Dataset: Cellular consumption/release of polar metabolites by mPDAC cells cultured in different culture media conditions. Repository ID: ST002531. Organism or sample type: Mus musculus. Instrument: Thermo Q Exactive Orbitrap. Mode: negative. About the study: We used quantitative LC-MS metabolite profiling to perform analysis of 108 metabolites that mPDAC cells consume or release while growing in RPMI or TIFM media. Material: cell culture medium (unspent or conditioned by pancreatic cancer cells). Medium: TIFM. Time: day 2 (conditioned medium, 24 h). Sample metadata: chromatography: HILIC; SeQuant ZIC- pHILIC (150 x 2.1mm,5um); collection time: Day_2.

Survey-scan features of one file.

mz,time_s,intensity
273.103,541,1.3e5
234.058,541,7.1e4
365.892,541,6.6e4
865.183,541,6.2e4
161.844,541,5.7e4
164.985,541,4.2e4
201.115,541,3.9e4
74.240,541,2.9e4
71.795,541,2.6e4
260.054,542,2.2e5
252.069,542,1.3e5
313.043,542,1.2e5
135.896,542,1.2e5
285.048,542,1.2e5
353.057,542,9.1e4
685.195,542,8.7e4
203.058,542,6.5e4
349.020,542,6.1e4
329.155,542,5.5e4
391.021,542,5.3e4
188.430,542,4.3e4
74.214,542,4.0e4
310.930,542,3.8e4
85.251,542,3.4e4
208.947,544,1.5e5
392.886,544,1.3e5
98.956,544,9.5e4
391.889,544,6.0e4
152.873,544,5.2e4
194.012,544,4.0e4
119.313,544,4.0e4
586.756,544,3.3e4
94.993,544,3.0e4
98.957,545,1.9e5
74.962,545,8.2e4
440.876,545,6.9e4
188.094,545,6.4e4
208.966,545,6.2e4
257.927,545,5.3e4
236.930,545,5.2e4
865.158,545,5.0e4
242.963,545,4.6e4
76.960,545,4.4e4
213.930,545,4.0e4
70.947,546,2.4e5
119.987,546,1.7e5
98.958,546,1.6e5
210.844,546,1.4e5
159.484,546,1.4e5
268.803,546,1.4e5
334.916,546,1.0e5
434.896,546,8.5e4
159.424,546,7.9e4
337.901,546,7.1e4
159.542,546,6.8e4
209.068,546,6.4e4
145.052,546,6.0e4
316.905,546,5.5e4
144.031,546,5.3e4
338.898,546,4.8e4
176.458,546,3.8e4
259.922,546,3.6e4
132.050,546,3.6e4
74.219,546,2.5e4
276.934,547,2.2e5
254.941,547,2.1e5
150.888,547,1.8e5
390.889,547,1.6e5
270.800,547,1.1e5
118.953,547,8.3e4
197.960,547,8.2e4
121.034,547,8.1e4
88.005,547,7.6e4
266.806,547,7.3e4
253.944,547,7.3e4
221.007,547,5.2e4
136.086,547,5.2e4
464.187,547,5.1e4
218.943,547,4.9e4
174.966,547,4.9e4
158.589,547,4.8e4
168.752,547,4.8e4
586.768,547,4.7e4
165.602,547,4.7e4
107.594,547,4.1e4
98.963,548,1.6e5
74.941,548,1.3e5
121.984,548,9.4e4
136.864,548,9.3e4
212.841,548,9.1e4
753.655,548,8.6e4
356.918,548,7.4e4
201.804,548,7.3e4
463.900,548,6.7e4
216.295,548,5.9e4
250.851,548,5.6e4
184.704,548,5.4e4
188.421,548,4.7e4
287.176,548,4.7e4
97.521,548,4.2e4
144.137,548,4.2e4
125.903,548,4.0e4
222.607,548,3.8e4
80.141,548,3.3e4
336.901,550,2.1e5
234.933,550,1.3e5
208.847,550,1.0e5
162.840,550,1.0e5
251.947,550,8.5e4
155.912,550,8.4e4
469.736,550,6.4e4
275.937,550,6.2e4
105.986,550,6.1e4
94.773,550,5.8e4
157.910,550,5.3e4
197.527,550,5.3e4
152.924,550,5.1e4
256.744,550,4.7e4
541.273,550,4.5e4
74.217,550,4.3e4
86.022,550,4.0e4
85.200,550,3.8e4
86.409,550,3.7e4
72.690,550,3.2e4
152.885,551,2.2e5
134.866,551,2.1e5
289.911,551,2.0e5
98.959,551,1.7e5
159.487,551,1.3e5
160.843,551,1.2e5
129.040,551,1.1e5
154.882,551,6.9e4
334.960,551,6.5e4
92.471,551,6.1e4
294.400,551,6.1e4
89.206,551,5.2e4
115.004,551,4.5e4
798.507,551,4.4e4
208.910,551,4.2e4
245.159,551,4.2e4
154.870,551,3.9e4
312.354,551,3.9e4
74.211,551,3.7e4
82.637,551,3.6e4
73.602,551,3.1e4
82.274,551,2.7e4
96.964,552,2.4e5
246.059,552,1.0e5
159.428,552,7.4e4
188.417,552,7.4e4
205.875,552,6.6e4
159.545,552,6.5e4
350.362,552,6.5e4
523.382,552,6.4e4
662.392,552,5.8e4
123.990,552,5.6e4
128.692,552,5.5e4
192.244,552,5.3e4
232.614,552,5.2e4
294.402,552,5.1e4
173.090,552,4.9e4
162.540,552,4.6e4
74.531,552,4.4e4
85.197,552,4.3e4
85.180,552,4.1e4
423.934,553,2.0e5
131.958,553,1.7e5
325.029,553,1.4e5
166.027,553,1.3e5
252.103,553,1.1e5
220.015,553,1.1e5
254.884,553,9.1e4
662.398,553,8.5e4
289.052,553,8.2e4
221.064,553,8.0e4
318.013,553,7.8e4
252.886,553,7.3e4
367.030,553,6.4e4
350.366,553,6.0e4
137.893,553,6.0e4
360.119,553,5.6e4
463.560,553,5.6e4
95.034,553,5.4e4
167.009,553,5.3e4
271.319,553,5.1e4
237.872,553,5.0e4
224.231,553,4.7e4
149.317,553,4.6e4
215.066,553,4.5e4
75.477,553,4.4e4
320.558,553,4.0e4
74.843,553,4.0e4
396.987,553,3.8e4
74.230,553,2.9e4
76.971,554,2.6e5
321.006,554,1.5e5
168.838,554,1.4e5
74.025,554,8.6e4
865.189,554,7.5e4
282.036,554,6.8e4
